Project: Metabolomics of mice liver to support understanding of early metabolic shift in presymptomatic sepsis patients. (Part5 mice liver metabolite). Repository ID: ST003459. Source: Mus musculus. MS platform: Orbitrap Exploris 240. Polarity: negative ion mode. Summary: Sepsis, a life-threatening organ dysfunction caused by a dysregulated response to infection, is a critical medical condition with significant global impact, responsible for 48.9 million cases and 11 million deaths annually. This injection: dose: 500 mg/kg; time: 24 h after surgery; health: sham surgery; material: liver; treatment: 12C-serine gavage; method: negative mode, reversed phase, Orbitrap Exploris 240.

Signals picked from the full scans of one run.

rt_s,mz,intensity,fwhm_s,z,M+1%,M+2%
262,129.867,1.2e5,6,-,-,-
262,303.913,1.2e5,10,-,-,-
262,187.873,1.1e5,7,-,-,-
262,275.919,8.7e4,10,-,-,-
262,213.873,8.4e4,10,-,-,-
262,265.890,7.6e4,7,-,-,-
262,252.916,6.9e4,11,-,-,-
262,228.846,6.5e4,6,-,-,-
262,257.819,6.4e4,8,-,-,-
262,283.856,6.1e4,5,-,-,-
262,242.887,5.7e4,6,1,16,38
262,352.854,5.6e4,13,-,-,-
262,165.844,5.6e4,4,-,-,-
262,226.900,5.6e4,12,-,-,-
262,211.918,5.3e4,8,-,-,-
262,220.909,5.2e4,11,-,-,-
262,253.965,4.5e4,9,-,-,-
263,137.036,2.7e5,4,-,-,-
264,362.042,2.1e5,3,1,14,-
264,341.984,1.7e5,3,1,25,60
264,352.013,1.6e5,3,1,11,31
264,244.130,1.1e5,3,-,-,-
264,267.099,3.6e5,3,-,-,-
264,187.109,2.4e5,3,-,-,-
264,305.939,1.9e5,3,-,-,-
264,483.928,1.8e5,3,1,42,-
264,461.065,1.7e5,3,-,-,-
264,315.968,1.6e5,3,-,-,-
264,460.058,1.4e5,2,-,-,-
264,317.044,9.0e4,3,-,-,-
264,370.994,8.9e4,3,-,-,-
264,262.087,8.7e4,3,-,-,-
264,307.016,8.5e4,3,-,-,-
264,319.045,7.1e4,3,-,-,-
264,334.005,6.9e4,3,-,-,-
264,367.000,6.4e4,3,-,-,-
264,437.922,5.2e4,3,-,-,-
264,360.965,4.5e4,4,-,-,-
265,325.997,3.0e5,3,1,13,12
265,314.960,7.3e4,4,-,-,-
265,425.922,7.0e4,3,-,-,-
265,317.965,5.3e4,3,-,-,-
266,336.168,1.6e5,3,-,-,-
267,136.910,1.6e5,12,-,-,-
267,386.113,5.5e4,3,-,-,-
267,205.065,3.4e5,3,1,6,-
267,217.866,3.1e5,4,-,-,-
267,227.894,2.8e5,5,-,-,-
267,137.899,2.2e5,5,-,-,-
267,229.874,1.8e5,5,-,-,-
267,197.902,1.8e5,5,-,-,-
267,336.859,1.7e5,65,1,11,-
267,126.881,1.7e5,12,-,-,-
267,170.871,1.5e5,5,-,-,-
267,207.837,1.5e5,4,-,-,-
267,205.840,1.4e5,4,-,-,-
267,164.836,1.2e5,8,-,-,-
267,231.099,1.2e5,3,-,-,-
267,183.848,1.0e5,5,-,-,-
267,172.868,9.6e4,6,-,-,-
267,238.858,8.4e4,5,-,-,-
267,170.833,7.6e4,7,-,-,-
267,349.988,7.5e4,3,-,-,-
267,326.830,6.9e4,5,-,-,-
267,189.858,6.5e4,7,-,-,-
267,199.899,6.5e4,4,-,-,-
267,231.871,6.3e4,5,-,-,-
267,248.887,6.3e4,6,-,-,-
267,213.088,5.5e4,3,-,-,-
267,240.855,5.2e4,6,-,-,-
267,182.897,5.2e4,5,-,-,-
267,197.808,5.1e4,4,-,-,-
267,223.902,5.1e4,5,-,-,-
267,129.867,5.1e4,4,-,-,-
267,153.913,4.8e4,4,-,-,-
267,339.959,4.7e4,3,-,-,-
267,197.890,4.7e4,6,-,-,-
268,160.842,3.6e5,5,1,4,98
268,364.003,1.5e5,3,-,-,-
268,128.878,1.1e5,12,-,-,-
268,353.974,1.0e5,3,-,-,-
268,187.861,9.5e4,5,-,-,-
268,221.843,9.4e4,4,-,-,-
268,343.946,9.4e4,2,-,-,-
268,138.907,5.7e4,6,-,-,-
268,133.907,5.3e4,4,-,-,-
268,345.943,5.1e4,2,-,-,-
268,153.900,4.6e4,5,-,-,-
269,132.868,3.5e5,12,-,-,-
269,134.865,2.7e5,12,-,-,-
269,283.103,2.6e5,3,-,-,-
269,361.963,2.0e5,3,1,11,65
269,219.845,1.4e5,4,-,-,-
269,351.091,1.3e5,3,-,-,-
269,136.863,1.1e5,12,-,-,-
269,267.146,8.1e4,3,-,-,-
269,273.075,7.7e4,3,-,-,-
269,193.877,4.8e4,6,-,-,-
269,408.087,4.7e4,3,-,-,-
269,439.107,1.9e5,3,-,-,-
269,371.120,1.2e5,3,1,15,-
269,325.114,6.3e4,3,-,-,-
269,388.110,5.5e4,3,-,-,-
269,449.979,4.8e4,4,-,-,-
270,369.225,1.0e5,2,-,-,-
270,361.091,7.0e4,5,-,-,-
270,258.182,6.1e4,3,-,-,-
271,664.057,2.9e5,3,-,-,-
271,633.127,2.3e5,3,-,-,-
271,232.931,2.2e5,3,1,9,-
271,188.941,1.6e5,3,1,13,-
271,343.995,1.4e5,5,1,14,-
271,111.009,1.3e5,3,-,-,-
271,229.937,9.8e4,3,-,-,-
271,649.094,9.1e4,3,-,-,-
271,143.952,8.6e4,3,-,-,-
271,175.942,8.2e4,4,-,-,-
271,185.947,8.1e4,3,-,-,-
271,157.931,7.9e4,3,-,-,-
271,299.919,7.9e4,5,-,-,-
271,711.070,7.8e4,2,-,-,-
271,332.146,6.9e4,4,-,-,-
271,687.047,6.8e4,3,-,-,-
271,673.073,6.1e4,2,-,-,-
271,243.099,5.6e4,15,-,-,-
271,260.125,2.4e5,3,-,-,-
271,103.040,1.8e5,4,-,-,-
271,247.094,1.1e5,3,-,-,-
271,349.868,9.1e4,25,1,16,-
271,764.989,8.0e4,3,1,51,51
271,582.349,6.4e4,3,-,-,-
271,664.562,6.2e4,3,-,-,-
272,369.099,3.6e5,3,1,15,-
272,247.962,1.6e5,3,-,-,-
272,375.182,1.4e5,3,-,-,-
272,237.934,1.4e5,3,-,-,-
272,227.905,8.9e4,3,-,-,-
272,229.902,5.7e4,3,-,-,-
273,371.119,8.9e4,3,-,-,-
273,211.109,8.2e4,21,-,-,-
273,244.130,5.7e4,3,-,-,-
273,521.285,2.2e5,3,-,-,-
273,248.925,1.8e5,4,-,-,-
273,337.960,9.3e4,3,-,-,-
273,344.031,8.4e4,3,-,-,-
273,320.092,7.6e4,3,-,-,-
273,345.039,6.0e4,3,-,-,-
273,369.979,5.1e4,2,-,-,-
273,334.003,4.7e4,3,-,-,-
274,296.956,2.7e5,3,-,-,-
274,315.204,2.7e5,3,1,18,-
274,313.959,1.8e5,3,-,-,-
274,108.020,1.8e5,3,-,-,-
274,197.902,1.7e5,4,-,-,-
274,239.903,1.5e5,5,-,-,-
274,286.928,1.1e5,3,-,-,-
274,276.899,9.7e4,3,-,-,-
274,152.023,9.2e4,3,-,-,-
274,303.930,8.2e4,3,-,-,-
274,414.284,7.6e4,3,-,-,-
274,341.954,7.3e4,3,-,-,-
274,250.951,7.0e4,3,-,-,-
274,364.981,6.0e4,3,-,-,-
274,278.896,5.9e4,3,-,-,-
274,199.899,5.7e4,5,-,-,-
274,279.954,5.0e4,3,-,-,-
275,125.873,3.5e5,4,-,-,-
275,217.866,2.6e5,4,-,-,-
275,137.899,2.1e5,5,-,-,-
275,127.870,2.0e5,4,-,-,-
275,229.874,1.8e5,4,-,-,-
275,250.922,1.5e5,4,-,-,-
275,219.845,1.4e5,4,-,-,-
275,257.914,8.0e4,5,-,-,-
275,303.913,5.6e4,3,-,-,-
276,281.114,3.6e5,3,-,-,-
276,308.125,3.0e5,3,-,-,-
276,295.094,3.0e5,3,-,-,-
276,356.000,1.5e5,3,-,-,-
276,357.997,1.0e5,3,-,-,-
277,576.021,3.5e5,2,-,-,-
277,383.990,2.8e5,3,1,29,40
277,111.020,2.6e5,3,-,-,-
277,407.052,2.4e5,3,1,18,-
277,116.929,2.1e5,13,-,-,-
277,302.045,2.0e5,3,-,-,-
277,371.921,1.8e5,3,-,-,-
277,162.982,1.7e5,7,-,-,-
277,187.109,1.7e5,3,-,-,-
277,407.898,1.4e5,2,-,-,-
277,365.932,1.2e5,3,-,-,-
277,390.933,1.1e5,4,-,-,-
277,110.025,9.6e4,3,-,-,-
277,311.050,9.1e4,2,-,-,-
277,410.975,9.0e4,3,-,-,-
277,153.030,7.6e4,3,-,-,-
277,203.082,7.4e4,3,-,-,-
277,400.962,7.2e4,3,-,-,-
277,490.918,6.6e4,2,-,-,-
277,331.060,6.3e4,3,-,-,-
